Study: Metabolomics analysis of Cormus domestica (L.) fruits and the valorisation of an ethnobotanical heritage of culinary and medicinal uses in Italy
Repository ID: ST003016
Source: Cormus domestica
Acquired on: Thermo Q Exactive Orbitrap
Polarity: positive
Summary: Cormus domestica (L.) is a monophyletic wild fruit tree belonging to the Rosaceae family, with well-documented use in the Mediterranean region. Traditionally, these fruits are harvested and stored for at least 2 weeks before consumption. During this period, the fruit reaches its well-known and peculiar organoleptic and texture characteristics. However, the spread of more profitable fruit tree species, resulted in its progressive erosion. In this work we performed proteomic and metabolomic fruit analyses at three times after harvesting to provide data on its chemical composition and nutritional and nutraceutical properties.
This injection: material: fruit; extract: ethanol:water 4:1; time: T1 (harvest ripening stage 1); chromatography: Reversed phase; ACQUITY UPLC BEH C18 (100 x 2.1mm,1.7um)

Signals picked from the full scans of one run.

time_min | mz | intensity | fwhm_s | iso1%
13.46 | 172.032 | 2.1e6 | 22 | 8
13.47 | 143.034 | 1.6e6 | 2 | -
13.48 | 191.972 | 1.4e6 | 41 | -
13.51 | 143.034 | 1.4e6 | 2 | -
13.53 | 181.987 | 3.2e6 | 43 | -
13.53 | 184.989 | 1.1e6 | 41 | -
13.54 | 134.996 | 5.2e6 | 1 | -
13.55 | 134.996 | 7.2e6 | 5 | -
13.55 | 90.976 | 5.0e6 | 1 | -
13.55 | 130.965 | 1.2e6 | 67 | -
13.55 | 204.056 | 1.1e6 | 1 | -
13.57 | 173.985 | 3.9e6 | 16 | -
13.58 | 104.963 | 4.6e6 | 39 | -
13.61 | 418.783 | 2.3e6 | 1 | 45
13.61 | 701.493 | 2.1e6 | 1 | -
13.61 | 340.259 | 1.1e6 | 2 | -
13.62 | 362.241 | 1.2e6 | 3 | -
13.62 | 396.801 | 1.0e6 | 3 | 51
13.63 | 125.986 | 1.1e6 | 4 | -
13.63 | 143.034 | 1.7e6 | 6 | -
13.65 | 134.996 | 4.2e6 | 2 | -
13.76 | 121.966 | 4.9e6 | 21 | -
13.76 | 123.964 | 2.0e6 | 8 | -
13.76 | 418.783 | 1.3e6 | 3 | -
13.76 | 701.493 | 1.2e6 | 4 | -
13.76 | 396.801 | 1.2e6 | 5 | -
13.79 | 299.294 | 1.4e6 | 55 | -
13.87 | 102.970 | 3.9e6 | 34 | -
13.90 | 116.986 | 4.7e6 | 4 | -
13.97 | 102.970 | 3.4e6 | 2 | -
14.01 | 148.976 | 1.1e6 | 8 | -
14.07 | 120.981 | 1.9e6 | 33 | -
14.08 | 271.263 | 2.6e6 | 57 | -
14.09 | 120.981 | 1.7e6 | 1 | -
14.10 | 102.970 | 3.7e6 | 9 | -
14.13 | 120.981 | 1.8e6 | 4 | -
14.20 | 120.981 | 1.9e6 | 6 | -
14.34 | 120.981 | 2.0e6 | 7 | -
14.36 | 102.970 | 3.9e6 | 29 | -
14.45 | 120.981 | 1.8e6 | 3 | -
14.49 | 120.981 | 1.9e6 | 2 | -
14.57 | 120.981 | 1.6e6 | 5 | -
14.66 | 120.981 | 1.8e6 | 2 | -
14.67 | 102.970 | 3.2e6 | 15 | -
14.79 | 120.981 | 1.6e6 | 12 | -
